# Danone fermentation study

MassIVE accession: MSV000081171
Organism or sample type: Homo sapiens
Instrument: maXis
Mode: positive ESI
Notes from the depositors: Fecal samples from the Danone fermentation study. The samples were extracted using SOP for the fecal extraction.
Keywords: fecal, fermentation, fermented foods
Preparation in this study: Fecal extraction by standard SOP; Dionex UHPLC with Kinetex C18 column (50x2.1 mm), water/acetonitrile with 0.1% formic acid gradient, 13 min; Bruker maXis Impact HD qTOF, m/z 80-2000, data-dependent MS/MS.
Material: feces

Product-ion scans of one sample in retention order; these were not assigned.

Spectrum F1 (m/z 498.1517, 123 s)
87.0437  160
133.0530  105
153.0554  179
154.0630  84
170.0528  101
185.0811  1000
186.0828  103
195.0134  95
201.0084  84
209.0771  185
227.0944  208
251.1276  84
259.0626  90
281.1089  86
299.1165  86
317.1243  101
347.1386  95
390.0081  86
396.1006  72
411.1294  76
454.1390  91
498.1496  747

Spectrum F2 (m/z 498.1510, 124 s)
133.0514  181
150.0781  173
185.0781  1000
186.0857  226
201.0901  109
209.0804  194
215.1266  141
224.1548  117
227.0964  294
251.1301  452
263.0895  113
267.1066  165
268.0650  109
317.1210  157
336.0441  121
337.1081  173
347.1399  113
351.0139  145
365.0721  137
441.0970  117
453.1482  141
498.1511  887

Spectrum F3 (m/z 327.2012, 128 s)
89.0603  1000
133.0881  865
154.0885  107
165.0170  111
169.0243  114
170.1193  90
177.0068  90
180.1007  138
195.1265  114
207.0912  83
211.1349  93
221.1390  156
227.0555  83
235.1326  86
269.0979  90
274.0666  86
280.9431  80
300.0995  100
311.1877  86
325.1627  149
325.2753  93
327.1975  665

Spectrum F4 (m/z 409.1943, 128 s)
105.0131  87
143.0818  103
149.0566  196
177.0529  103
184.1100  119
193.0564  135
231.1002  93
233.0558  87
278.1585  163
291.0327  96
311.1935  87
313.9435  106
318.0239  179
324.0438  103
337.1367  173
344.0747  83
365.1501  154
377.0067  90
391.1711  119
391.2009  87
392.1892  125
409.1945  1000

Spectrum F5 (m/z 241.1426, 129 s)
105.0346  51
131.0769  111
143.0564  53
145.0977  49
153.0869  49
154.9433  40
157.0179  60
157.0610  49
159.1135  64
160.0840  40
163.0866  55
183.0990  58
190.0804  58
197.0021  58
197.0483  64
200.0694  51
204.8932  75
211.1411  47
223.1640  55
239.1293  42
241.1396  1000

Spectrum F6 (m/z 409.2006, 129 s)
127.1106  71
136.0703  71
148.0113  92
149.0588  89
163.0833  99
190.9536  92
204.1023  86
206.8153  89
213.0850  84
245.7923  125
251.1295  69
296.0726  79
307.1007  86
311.9969  79
320.0503  74
361.0300  69
374.0428  84
391.1956  389
393.9295  74
399.3721  81
407.1746  135
409.2027  1000

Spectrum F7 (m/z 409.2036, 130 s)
127.0327  38
136.0383  45
175.0757  34
203.0447  58
209.1155  48
210.0757  36
246.9597  34
258.1053  34
285.0712  55
296.8916  36
306.0219  48
329.8734  45
334.9846  56
338.0543  52
339.2172  36
352.8958  41
373.3335  41
391.1944  219
392.1977  125
394.1271  47
407.0594  62
409.2049  1000

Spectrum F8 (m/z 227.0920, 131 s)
105.0147  103
105.0337  210
124.8780  58
127.0794  72
140.0486  319
154.0953  68
155.0676  749
157.0573  89
163.9456  62
181.0467  763
181.0885  152
183.0246  89
191.1452  89
194.0529  76
195.0670  64
203.0375  89
204.0543  70
205.0355  64
209.0793  323
209.1507  136
225.0688  64
227.0944  1000

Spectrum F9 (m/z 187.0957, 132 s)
74.9504  98
95.0862  135
105.0712  132
110.0670  68
118.9475  80
123.0536  68
123.0815  1000
124.0828  71
145.9263  68
146.0132  104
151.0774  138
159.0884  55
159.9677  77
160.0581  71
162.9940  58
164.1249  64
167.1035  68
168.1023  135
169.0964  206
171.0547  141
185.0552  58
187.0979  528

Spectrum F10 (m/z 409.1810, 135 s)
105.0257  750
106.0307  521
108.0435  479
123.0815  500
136.0748  500
169.0790  479
179.0659  625
197.0724  479
205.8226  542
226.1293  500
227.0566  666
228.0519  521
229.0721  625
249.0573  584
284.1621  625
293.1135  625
375.1724  479
390.1140  916
392.2039  542
396.0673  812
406.1059  521
407.1974  1000

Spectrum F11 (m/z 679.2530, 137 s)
185.1430  32
197.1259  28
245.1024  32
281.1094  32
285.0404  24
301.1055  24
310.0082  28
322.0482  32
337.1070  439
338.1145  124
359.0530  30
365.1337  1000
366.1434  203
367.1412  37
415.4099  26
418.0312  27
419.0858  24
423.0090  28
515.0840  27
546.1061  38
600.9338  37
604.1911  25

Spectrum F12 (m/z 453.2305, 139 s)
83.0375  47
142.9963  36
190.0922  38
191.1090  44
199.0715  45
234.0172  47
241.0144  36
241.8817  53
248.8927  47
251.9919  41
255.1247  41
283.0930  36
302.0843  47
315.0575  53
324.1335  71
325.9262  48
385.1880  38
397.0321  56
402.9152  54
435.2220  351
436.2340  105
453.2305  1000

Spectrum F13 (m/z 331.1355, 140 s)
105.0323  41
123.0369  36
139.0465  38
142.9426  39
147.0732  44
149.0152  41
149.0580  1000
150.0631  127
154.9252  38
156.1079  41
158.9240  38
165.0961  61
188.9592  49
189.1609  39
254.0748  50
275.0409  39
291.0573  60
305.0698  38
313.0944  72
315.1247  52
329.1739  39
331.1333  271

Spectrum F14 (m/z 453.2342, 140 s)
91.0514  90
105.0334  79
150.0440  88
159.0133  73
160.0294  82
181.0488  68
248.1015  90
267.0934  62
284.9333  90
291.1281  85
299.1188  62
302.1078  76
308.0769  88
308.1455  65
309.1260  65
311.2660  90
320.0933  99
375.1437  73
391.1402  62
435.2167  531
451.2165  161
453.2338  1000

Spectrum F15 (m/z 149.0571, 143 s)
90.9513  17
96.0871  25
105.0332  238
106.0375  28
135.0504  16
138.0413  24
149.0594  1000

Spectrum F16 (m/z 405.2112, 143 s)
144.0614  93
149.0595  112
157.0116  134
163.0765  205
191.0318  121
199.0574  87
223.0985  87
225.1113  102
234.0517  99
237.0647  143
248.0362  115
249.1129  168
252.0491  115
257.0813  127
263.0911  96
334.0826  121
347.1669  267
359.9152  99
373.6956  115
389.0490  99
403.2195  90
405.2121  1000

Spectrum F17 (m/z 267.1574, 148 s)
83.0829  56
101.0584  46
105.0309  90
132.0952  46
134.0534  62
140.9798  39
180.9106  33
180.9822  74
201.0243  49
213.1639  39
228.1072  42
233.0746  40
234.9279  48
243.1132  48
249.1442  58
250.1499  40
251.0935  81
251.1256  46
263.0392  35
265.0336  39
265.1543  37
267.1569  1000

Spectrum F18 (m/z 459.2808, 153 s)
89.0605  673
90.0633  116
133.0853  1000
175.0972  146
177.1138  555
201.1112  67
202.1037  82
219.1335  82
221.1423  230
228.1270  67
249.1089  134
283.1720  166
294.0989  69
300.1172  79
334.1076  72
340.2650  67
365.0814  79
425.0927  97
439.1042  82
457.2317  99
457.3219  64
459.2832  891

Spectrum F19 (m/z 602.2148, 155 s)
167.0712  99
187.0737  43
189.0919  40
204.0766  72
216.0821  40
219.1012  67
221.0856  66
231.1053  62
249.1125  1000
250.0944  53
267.1229  248
268.1339  96
296.0377  40
319.3535  50
323.1448  49
337.1115  53
409.0579  58
419.7409  41
495.1645  218
580.6437  43
590.1922  46
602.2202  179

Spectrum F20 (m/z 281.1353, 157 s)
125.0945  35
127.1129  36
133.0848  42
147.0561  42
165.0894  62
172.0206  38
173.0998  59
205.1915  48
208.8136  43
209.0797  45
210.1003  48
225.0225  39
244.0963  53
245.0745  55
247.1298  57
249.0772  38
251.1263  203
263.0923  42
265.1439  97
265.1849  43
270.0861  49
281.1371  1000

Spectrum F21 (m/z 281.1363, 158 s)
82.9455  81
85.0642  96
123.0346  81
139.0334  81
149.0577  90
158.1192  99
167.1098  75
180.9968  142
181.0386  75
203.0575  154
205.0821  87
210.0988  78
225.1116  78
246.2274  78
250.1498  96
251.1289  223
259.1341  69
265.0093  105
268.0131  78
270.9339  84
277.0775  87
281.1355  1000

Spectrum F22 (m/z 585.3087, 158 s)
149.0113  101
185.0641  121
197.0590  127
208.0415  108
209.1189  108
217.0502  111
245.0535  108
259.0851  111
267.1591  843
268.1576  307
323.1565  101
337.1051  585
338.1059  278
343.0855  98
376.0641  111
380.1242  98
425.1133  180
482.1693  105
523.1368  101
541.2635  225
567.2994  703
585.3156  1000

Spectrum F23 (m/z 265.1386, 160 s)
105.0357  622
126.0879  511
131.9712  444
148.0818  556
149.0642  956
149.1033  1000
154.9428  534
177.0739  778
181.0835  489
184.0749  845
187.0747  400
192.0212  511
203.0753  444
219.0870  422
221.0793  422
223.2120  511
234.9014  578
238.9858  556
247.1267  622
250.0212  467
261.0695  534
263.1239  422

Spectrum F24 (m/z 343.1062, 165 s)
81.0695  64
105.0331  334
127.0491  66
127.1063  54
137.0247  54
143.0089  64
155.1039  52
163.0740  1000
164.0802  79
171.0663  46
181.0490  791
194.0488  73
199.0639  82
215.0244  48
225.1078  155
273.1275  52
283.0318  59
300.9943  50
311.0856  48
325.0898  70
340.1167  57
341.1950  71

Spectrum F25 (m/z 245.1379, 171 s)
85.0647  60
97.1019  64
99.0396  47
107.0841  40
125.0944  242
149.0592  40
151.0596  69
156.0641  45
167.0481  59
170.1274  42
171.1099  64
181.9400  69
189.1165  49
190.1120  50
197.0147  50
199.0683  37
204.0557  54
207.1398  64
225.0773  37
226.0500  47
227.1301  238
245.1362  1000

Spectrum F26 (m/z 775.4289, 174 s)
169.0769  58
236.0523  54
252.0604  54
268.0044  70
271.0927  75
284.1180  54
303.1126  68
337.1071  91
384.1668  56
414.0141  58
462.1170  62
465.1663  58
482.7711  79
500.1424  68
534.0004  85
561.1712  62
563.1682  72
600.1408  70
620.1464  68
667.9762  70
730.7751  62
775.4270  1000

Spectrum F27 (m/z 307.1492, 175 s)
91.0357  69
141.0489  62
148.1091  62
161.0338  69
164.0745  131
166.0730  67
181.0443  62
193.0870  62
203.0553  69
208.0816  92
215.0247  62
219.0378  119
221.1206  64
229.0606  82
237.0267  62
239.0828  69
248.1006  72
263.0910  64
291.1259  153
305.0545  69
305.1346  260
307.1523  1000

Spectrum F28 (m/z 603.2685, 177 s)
181.0506  27
209.0491  26
227.0606  105
245.0701  366
246.0717  28
263.0810  417
264.0853  39
415.1632  1000
416.1644  250
417.1637  43
433.1672  28
569.2131  23

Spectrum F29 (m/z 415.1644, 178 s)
123.0462  43
147.0839  42
161.0655  45
165.0233  42
171.0355  76
181.0500  46
185.0550  46
199.1195  42
209.0474  122
215.0542  50
227.0566  137
231.0275  49
245.0683  490
263.0795  807
264.0760  76
265.0927  60
271.0926  46
293.0246  41
320.1063  41
357.1417  69
397.1596  45
415.1627  1000

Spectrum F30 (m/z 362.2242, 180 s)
80.0556  216
87.0482  159
89.0601  882
90.0630  243
102.0677  159
105.0349  162
124.0816  281
133.0854  1000
146.0932  314
155.0995  595
163.0748  777
177.1161  443
181.0750  125
199.1264  209
215.0344  122
221.1364  176
233.1299  115
243.1639  135
279.0546  115
336.1697  189
343.0643  132
360.1700  179
